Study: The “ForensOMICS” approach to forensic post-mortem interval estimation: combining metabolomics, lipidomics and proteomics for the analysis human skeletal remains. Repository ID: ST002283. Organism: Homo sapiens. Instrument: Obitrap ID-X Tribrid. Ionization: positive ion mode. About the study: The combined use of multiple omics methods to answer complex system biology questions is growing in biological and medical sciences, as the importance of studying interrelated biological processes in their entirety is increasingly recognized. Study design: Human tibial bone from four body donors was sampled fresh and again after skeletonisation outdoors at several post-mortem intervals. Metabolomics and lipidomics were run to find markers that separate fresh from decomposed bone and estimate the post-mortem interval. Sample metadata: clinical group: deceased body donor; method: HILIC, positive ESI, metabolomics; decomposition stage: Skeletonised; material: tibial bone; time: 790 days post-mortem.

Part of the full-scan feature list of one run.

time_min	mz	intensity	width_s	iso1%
1.60	491.291	5.1e4	5	-
1.61	706.493	7.2e4	3	-
1.61	694.493	5.2e4	4	-
1.62	643.149	6.1e4	4	107
1.63	934.637	2.7e5	5	56
1.63	644.490	1.9e5	4	-
1.63	736.541	1.8e5	7	66
1.63	475.296	1.7e5	7	-
1.63	707.491	1.3e5	4	-
1.63	907.257	1.3e5	4	-
1.63	474.105	1.2e5	4	-
1.63	906.256	1.2e5	4	-
1.63	536.451	9.7e4	5	-
1.63	810.601	9.5e4	2	-
1.63	631.494	9.5e4	4	-
1.63	623.801	8.9e4	4	87
1.63	835.237	8.2e4	4	-
1.63	681.843	8.1e4	3	-
1.63	898.166	8.1e4	5	-
1.63	701.407	8.0e4	4	52
1.63	926.685	8.0e4	2	59
1.63	711.377	8.0e4	4	-
1.63	839.623	7.7e4	5	-
1.63	737.500	7.6e4	3	-
1.63	607.391	7.5e4	4	-
1.63	764.535	7.3e4	3	-
1.63	740.586	7.0e4	2	-
1.63	662.587	6.6e4	2	-
1.63	751.523	6.4e4	4	-
1.63	623.385	6.2e4	3	-
1.63	764.571	5.8e4	4	-
1.63	662.497	5.7e4	3	-
1.63	624.416	5.6e4	3	-
1.63	762.216	5.3e4	3	-
1.63	956.207	4.7e4	3	-
1.64	550.467	1.3e5	6	-
1.64	580.477	8.8e4	4	-
1.64	779.580	6.1e4	4	-
1.64	604.454	5.4e4	4	132
1.64	577.445	5.3e4	4	-
